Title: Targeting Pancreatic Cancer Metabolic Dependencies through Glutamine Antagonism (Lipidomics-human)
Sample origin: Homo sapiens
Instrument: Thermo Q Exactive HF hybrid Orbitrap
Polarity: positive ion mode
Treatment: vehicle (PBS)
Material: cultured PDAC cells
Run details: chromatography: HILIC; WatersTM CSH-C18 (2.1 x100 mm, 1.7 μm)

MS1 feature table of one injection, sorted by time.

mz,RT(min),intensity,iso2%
201.087,7.36,2.1e4,-
276.068,7.36,2.0e4,-
86.083,7.39,1.7e5,-
86.111,7.39,1.4e5,-
139.089,7.39,1.3e5,-
241.079,7.39,1.1e5,-
121.471,7.39,7.2e4,-
184.061,7.39,7.0e4,-
154.084,7.39,6.2e4,-
92.095,7.39,5.8e4,-
121.494,7.39,5.7e4,-
127.123,7.39,4.4e4,-
259.028,7.39,4.2e4,-
370.233,7.39,3.7e4,-
77.732,7.39,3.3e4,-
210.079,7.39,3.3e4,-
128.071,7.39,3.2e4,-
140.125,7.39,3.0e4,-
136.076,7.39,2.9e4,-
225.030,7.39,2.5e4,-
146.060,7.39,2.4e4,-
349.187,7.39,2.2e4,-
110.014,7.39,2.1e4,-
274.071,7.39,2.0e4,-
296.053,7.39,2.0e4,-
209.092,7.41,1.6e5,-
212.038,7.41,9.5e4,-
107.967,7.41,9.3e4,-
422.137,7.41,7.3e4,-
77.744,7.41,3.9e4,-
121.538,7.41,3.8e4,-
130.077,7.43,1.1e5,-
212.150,7.43,1.0e5,-
121.518,7.43,8.6e4,-
121.474,7.43,7.2e4,-
77.746,7.43,7.1e4,-
192.066,7.43,5.8e4,-
259.178,7.43,4.9e4,-
77.769,7.43,4.5e4,-
485.986,7.43,4.2e4,-
